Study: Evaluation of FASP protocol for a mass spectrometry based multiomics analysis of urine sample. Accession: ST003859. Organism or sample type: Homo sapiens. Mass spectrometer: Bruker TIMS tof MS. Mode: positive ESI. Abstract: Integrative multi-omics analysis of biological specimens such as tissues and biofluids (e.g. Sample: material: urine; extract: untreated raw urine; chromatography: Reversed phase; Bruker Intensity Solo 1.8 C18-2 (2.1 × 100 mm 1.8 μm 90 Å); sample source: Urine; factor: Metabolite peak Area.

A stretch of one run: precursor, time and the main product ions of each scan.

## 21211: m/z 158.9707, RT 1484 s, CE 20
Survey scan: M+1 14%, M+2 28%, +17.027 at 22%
m/z: 55.9335; Int: 1000 / m/z: 56.9405; Int: 651 / m/z: 56.9643; Int: 756 / m/z: 70.9574; Int: 372 / m/z: 80.0349; Int: 105
m/z: 118.8604; Int: 105

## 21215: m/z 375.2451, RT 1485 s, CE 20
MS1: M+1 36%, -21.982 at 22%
m/z: 53.0370; Int: 97 / m/z: 156.1197; Int: 18 / m/z: 157.0602; Int: 51 / m/z: 178.9398; Int: 18 / m/z: 194.9701; Int: 18
m/z: 198.9936; Int: 18 / m/z: 216.9038; Int: 18 / m/z: 249.1078; Int: 81 / m/z: 265.3214; Int: 18 / m/z: 272.9327; Int: 18
m/z: 290.8108; Int: 18 / m/z: 295.8683; Int: 83 / m/z: 301.2814; Int: 18 / m/z: 325.2538; Int: 18 / m/z: 328.1173; Int: 18
m/z: 345.1648; Int: 18 / m/z: 375.2453; Int: 1000

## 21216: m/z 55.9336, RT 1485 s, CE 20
m/z: 54.1609; Int: 214 / m/z: 55.9335; Int: 1000

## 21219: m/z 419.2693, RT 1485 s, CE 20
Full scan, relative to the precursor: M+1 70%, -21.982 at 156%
m/z: 48.0164; Int: 78 / m/z: 62.0097; Int: 78 / m/z: 100.0389; Int: 78 / m/z: 139.1177; Int: 78 / m/z: 270.7766; Int: 78
m/z: 287.8380; Int: 78 / m/z: 288.2647; Int: 78 / m/z: 293.1299; Int: 87 / m/z: 296.7969; Int: 87 / m/z: 336.0538; Int: 78
m/z: 419.2720; Int: 1000

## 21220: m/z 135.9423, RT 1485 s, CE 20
m/z: 48.6107; Int: 1000 / m/z: 62.3716; Int: 1000 / m/z: 67.1879; Int: 1000 / m/z: 68.7350; Int: 1000 / m/z: 70.4420; Int: 1000
m/z: 87.0965; Int: 1000 / m/z: 96.2507; Int: 1000 / m/z: 118.1435; Int: 1000

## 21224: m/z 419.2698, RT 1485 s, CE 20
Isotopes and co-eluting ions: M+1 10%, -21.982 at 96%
m/z: 66.8817; Int: 170 / m/z: 95.1298; Int: 170 / m/z: 112.0464; Int: 717 / m/z: 149.0227; Int: 1000 / m/z: 149.9121; Int: 170
m/z: 191.9059; Int: 472 / m/z: 232.7380; Int: 170 / m/z: 233.0450; Int: 170 / m/z: 324.8517; Int: 717 / m/z: 329.9791; Int: 170
m/z: 360.2202; Int: 396 / m/z: 375.2598; Int: 170 / m/z: 385.4670; Int: 170 / m/z: 401.8567; Int: 170

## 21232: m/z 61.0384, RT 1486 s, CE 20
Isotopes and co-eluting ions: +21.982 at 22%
m/z: 41.9827; Int: 1000 / m/z: 44.5756; Int: 1000 / m/z: 45.1874; Int: 1000 / m/z: 47.1512; Int: 1000 / m/z: 53.1742; Int: 1000

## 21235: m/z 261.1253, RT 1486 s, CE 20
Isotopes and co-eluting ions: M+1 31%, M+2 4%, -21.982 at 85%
m/z: 44.0567; Int: 297 / m/z: 59.0484; Int: 232 / m/z: 109.0998; Int: 413 / m/z: 129.1585; Int: 58 / m/z: 138.9635; Int: 316
m/z: 149.8659; Int: 58 / m/z: 156.0592; Int: 219 / m/z: 171.8896; Int: 58 / m/z: 171.9781; Int: 252 / m/z: 216.0038; Int: 355
m/z: 261.1262; Int: 1000

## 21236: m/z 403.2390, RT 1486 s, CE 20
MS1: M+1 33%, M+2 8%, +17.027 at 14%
m/z: 43.9170; Int: 145 / m/z: 65.0486; Int: 145 / m/z: 68.0046; Int: 145 / m/z: 81.0731; Int: 145 / m/z: 98.0555; Int: 145
m/z: 146.8755; Int: 145 / m/z: 147.0737; Int: 145 / m/z: 172.8801; Int: 145 / m/z: 199.2309; Int: 145 / m/z: 202.0561; Int: 145
m/z: 212.8860; Int: 791 / m/z: 260.1042; Int: 145 / m/z: 263.2977; Int: 145 / m/z: 267.8950; Int: 1000 / m/z: 279.8518; Int: 145
m/z: 324.6900; Int: 145 / m/z: 363.2757; Int: 145 / m/z: 367.1867; Int: 791 / m/z: 382.7748; Int: 145 / m/z: 403.2420; Int: 871

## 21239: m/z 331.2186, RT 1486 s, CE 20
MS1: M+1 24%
m/z: 43.0524; Int: 879 / m/z: 43.0651; Int: 983 / m/z: 55.9341; Int: 293 / m/z: 58.0716; Int: 1000 / m/z: 61.0381; Int: 948
m/z: 61.0554; Int: 776 / m/z: 83.0780; Int: 155 / m/z: 93.9303; Int: 155 / m/z: 99.9477; Int: 155 / m/z: 116.0888; Int: 155
m/z: 116.9983; Int: 155 / m/z: 149.0396; Int: 707 / m/z: 165.9050; Int: 689 / m/z: 167.9361; Int: 776 / m/z: 175.9960; Int: 811
m/z: 179.9317; Int: 621 / m/z: 180.9134; Int: 655 / m/z: 193.9833; Int: 466 / m/z: 204.7820; Int: 155 / m/z: 209.9555; Int: 724
m/z: 211.9764; Int: 862 / m/z: 214.0246; Int: 155 / m/z: 232.9230; Int: 293 / m/z: 262.8949; Int: 155 / m/z: 283.2195; Int: 155
m/z: 313.2655; Int: 500 / m/z: 315.0150; Int: 155 / m/z: 331.2208; Int: 724

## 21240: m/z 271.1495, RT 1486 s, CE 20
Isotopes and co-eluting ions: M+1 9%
m/z: 45.0331; Int: 1000 / m/z: 53.0377; Int: 709 / m/z: 99.9464; Int: 836 / m/z: 152.8437; Int: 164 / m/z: 153.0165; Int: 655
m/z: 164.9847; Int: 655 / m/z: 165.9471; Int: 636 / m/z: 167.1015; Int: 164 / m/z: 181.8657; Int: 164 / m/z: 214.0798; Int: 164
m/z: 254.2387; Int: 491

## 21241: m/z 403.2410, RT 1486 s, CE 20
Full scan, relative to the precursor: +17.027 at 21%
m/z: 42.9310; Int: 225 / m/z: 75.9927; Int: 225 / m/z: 86.9265; Int: 225 / m/z: 95.0473; Int: 1000 / m/z: 202.9866; Int: 225
m/z: 207.1255; Int: 225 / m/z: 209.1027; Int: 225 / m/z: 210.0515; Int: 225 / m/z: 212.8788; Int: 225 / m/z: 280.9467; Int: 225
m/z: 282.8812; Int: 625 / m/z: 287.2196; Int: 225 / m/z: 299.0431; Int: 225 / m/z: 300.8287; Int: 225 / m/z: 322.3633; Int: 225
m/z: 326.0395; Int: 225 / m/z: 327.1501; Int: 225 / m/z: 358.7187; Int: 225 / m/z: 360.7880; Int: 800 / m/z: 366.3377; Int: 225
m/z: 375.6557; Int: 225

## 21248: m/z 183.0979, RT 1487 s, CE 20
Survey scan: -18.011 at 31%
m/z: 44.2258; Int: 1000 / m/z: 48.1123; Int: 1000 / m/z: 48.3918; Int: 1000 / m/z: 76.3768; Int: 1000 / m/z: 76.4758; Int: 1000
m/z: 84.8378; Int: 1000 / m/z: 91.9227; Int: 1000 / m/z: 100.4890; Int: 1000 / m/z: 144.3417; Int: 1000 / m/z: 148.2521; Int: 1000
m/z: 157.9257; Int: 1000

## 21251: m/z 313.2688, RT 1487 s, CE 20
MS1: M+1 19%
m/z: 61.0398; Int: 500 / m/z: 74.8897; Int: 105 / m/z: 84.0896; Int: 105 / m/z: 87.0995; Int: 105 / m/z: 98.1019; Int: 1000
m/z: 126.9956; Int: 105 / m/z: 191.9446; Int: 105 / m/z: 192.8627; Int: 628 / m/z: 228.8746; Int: 105 / m/z: 251.2655; Int: 105
m/z: 255.0543; Int: 546 / m/z: 256.2253; Int: 105 / m/z: 290.9797; Int: 105 / m/z: 291.7765; Int: 105 / m/z: 294.9423; Int: 105
m/z: 298.7062; Int: 105

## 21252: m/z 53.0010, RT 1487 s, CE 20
m/z: 42.6677; Int: 818 / m/z: 43.3853; Int: 818 / m/z: 44.0316; Int: 818 / m/z: 45.7693; Int: 818 / m/z: 53.0024; Int: 1000

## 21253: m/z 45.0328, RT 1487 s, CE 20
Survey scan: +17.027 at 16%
m/z: 40.4530; Int: 1000 / m/z: 41.2971; Int: 1000 / m/z: 41.4760; Int: 1000

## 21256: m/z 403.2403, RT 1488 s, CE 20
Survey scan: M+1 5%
m/z: 107.0071; Int: 164 / m/z: 142.0809; Int: 164 / m/z: 151.8698; Int: 164 / m/z: 169.1823; Int: 164 / m/z: 179.9124; Int: 164
m/z: 232.2779; Int: 164 / m/z: 270.1150; Int: 164 / m/z: 271.7500; Int: 164 / m/z: 290.0661; Int: 218 / m/z: 300.3437; Int: 164
m/z: 350.1232; Int: 164 / m/z: 358.0819; Int: 164 / m/z: 403.2392; Int: 1000

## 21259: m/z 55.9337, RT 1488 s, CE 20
m/z: 41.2859; Int: 346 / m/z: 42.8239; Int: 346 / m/z: 43.6808; Int: 346 / m/z: 46.2811; Int: 346 / m/z: 49.9413; Int: 346
m/z: 52.7179; Int: 385 / m/z: 55.9334; Int: 1000

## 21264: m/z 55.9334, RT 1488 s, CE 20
m/z: 40.0084; Int: 129 / m/z: 41.3233; Int: 129 / m/z: 55.9340; Int: 1000

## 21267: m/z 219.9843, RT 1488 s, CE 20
m/z: 55.1112; Int: 114 / m/z: 55.9340; Int: 1000 / m/z: 56.9412; Int: 835 / m/z: 57.9412; Int: 544 / m/z: 58.5084; Int: 114
m/z: 73.9784; Int: 114 / m/z: 86.2800; Int: 114 / m/z: 87.8079; Int: 114 / m/z: 103.1406; Int: 114 / m/z: 114.9803; Int: 722
m/z: 118.9379; Int: 633 / m/z: 120.7597; Int: 114 / m/z: 136.9503; Int: 506 / m/z: 157.9613; Int: 684 / m/z: 160.9863; Int: 646
m/z: 163.8162; Int: 114 / m/z: 166.1358; Int: 114 / m/z: 177.0045; Int: 114

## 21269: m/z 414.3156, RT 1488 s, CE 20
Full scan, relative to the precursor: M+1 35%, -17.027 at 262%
m/z: 53.0375; Int: 780 / m/z: 59.0485; Int: 1000 / m/z: 60.9400; Int: 153 / m/z: 70.9563; Int: 627 / m/z: 83.8677; Int: 153
m/z: 109.0327; Int: 153 / m/z: 125.0301; Int: 153 / m/z: 125.9774; Int: 153 / m/z: 137.1044; Int: 153 / m/z: 161.0941; Int: 627
m/z: 198.0856; Int: 153 / m/z: 219.8815; Int: 153 / m/z: 224.1296; Int: 153 / m/z: 227.1210; Int: 966 / m/z: 229.8886; Int: 153
m/z: 246.9592; Int: 729 / m/z: 271.1489; Int: 796 / m/z: 271.1672; Int: 288 / m/z: 278.9323; Int: 153 / m/z: 339.8968; Int: 153
m/z: 398.2915; Int: 627

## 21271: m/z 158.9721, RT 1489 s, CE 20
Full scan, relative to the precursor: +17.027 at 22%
m/z: 55.9335; Int: 258 / m/z: 56.9413; Int: 1000 / m/z: 61.0579; Int: 97 / m/z: 63.0212; Int: 430 / m/z: 72.9365; Int: 323
m/z: 76.0366; Int: 97 / m/z: 103.9595; Int: 97 / m/z: 115.0511; Int: 591

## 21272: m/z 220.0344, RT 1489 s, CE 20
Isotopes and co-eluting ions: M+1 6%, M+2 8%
m/z: 41.0378; Int: 788 / m/z: 56.9405; Int: 1000 / m/z: 65.0370; Int: 425 / m/z: 65.0463; Int: 587 / m/z: 67.0823; Int: 112
m/z: 71.9539; Int: 375 / m/z: 72.9895; Int: 112 / m/z: 93.9440; Int: 112 / m/z: 117.9329; Int: 850 / m/z: 118.9418; Int: 925
m/z: 134.8829; Int: 112 / m/z: 135.9472; Int: 413 / m/z: 136.9793; Int: 112 / m/z: 160.9877; Int: 663 / m/z: 182.9249; Int: 112
m/z: 213.0508; Int: 112

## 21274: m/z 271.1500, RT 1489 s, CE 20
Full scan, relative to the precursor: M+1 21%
m/z: 40.9041; Int: 180 / m/z: 48.0752; Int: 180 / m/z: 61.0384; Int: 1000 / m/z: 69.0688; Int: 540 / m/z: 127.1090; Int: 180
m/z: 134.8973; Int: 920 / m/z: 138.1702; Int: 180 / m/z: 141.0096; Int: 940 / m/z: 154.9690; Int: 180 / m/z: 169.1312; Int: 180
m/z: 182.2241; Int: 180 / m/z: 198.9932; Int: 720 / m/z: 220.8288; Int: 180 / m/z: 227.9648; Int: 820 / m/z: 245.1126; Int: 180
m/z: 254.2414; Int: 820 / m/z: 255.2475; Int: 540

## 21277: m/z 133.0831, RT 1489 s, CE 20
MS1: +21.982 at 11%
m/z: 50.6569; Int: 265 / m/z: 54.1910; Int: 265 / m/z: 64.1718; Int: 265 / m/z: 70.9427; Int: 1000 / m/z: 91.0534; Int: 941
m/z: 106.5102; Int: 265 / m/z: 107.3098; Int: 265 / m/z: 107.5150; Int: 265 / m/z: 113.3951; Int: 265

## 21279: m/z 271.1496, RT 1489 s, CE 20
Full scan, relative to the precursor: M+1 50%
m/z: 40.9868; Int: 500 / m/z: 53.0377; Int: 862 / m/z: 57.0694; Int: 1000 / m/z: 64.9726; Int: 155 / m/z: 71.9939; Int: 155
m/z: 80.0236; Int: 155 / m/z: 83.0939; Int: 483 / m/z: 134.8915; Int: 431 / m/z: 141.0671; Int: 517 / m/z: 144.9315; Int: 155
m/z: 150.9077; Int: 207 / m/z: 165.9903; Int: 759 / m/z: 178.9186; Int: 621 / m/z: 181.0084; Int: 689 / m/z: 191.9272; Int: 983
m/z: 199.0158; Int: 155 / m/z: 204.9391; Int: 552 / m/z: 209.1777; Int: 155 / m/z: 242.2470; Int: 448 / m/z: 249.2739; Int: 155

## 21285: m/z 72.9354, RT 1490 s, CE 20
m/z: 42.3071; Int: 110 / m/z: 43.0412; Int: 110 / m/z: 48.4946; Int: 110 / m/z: 65.2541; Int: 110 / m/z: 72.9364; Int: 1000

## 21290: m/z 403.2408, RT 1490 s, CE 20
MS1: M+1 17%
m/z: 118.9395; Int: 1000 / m/z: 131.8355; Int: 205 / m/z: 139.8305; Int: 205 / m/z: 160.0343; Int: 205 / m/z: 220.0074; Int: 205
m/z: 227.9009; Int: 864 / m/z: 231.7584; Int: 205 / m/z: 262.7318; Int: 205 / m/z: 291.7550; Int: 205 / m/z: 381.9450; Int: 205
m/z: 403.2462; Int: 886

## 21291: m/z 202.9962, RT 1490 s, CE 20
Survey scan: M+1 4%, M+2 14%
m/z: 44.0441; Int: 237 / m/z: 55.0539; Int: 1000 / m/z: 108.9277; Int: 237 / m/z: 144.0247; Int: 237 / m/z: 149.0128; Int: 237

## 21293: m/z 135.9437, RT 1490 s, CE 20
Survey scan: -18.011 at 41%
m/z: 53.4140; Int: 1000 / m/z: 59.5445; Int: 1000 / m/z: 67.4355; Int: 1000 / m/z: 132.6670; Int: 1000
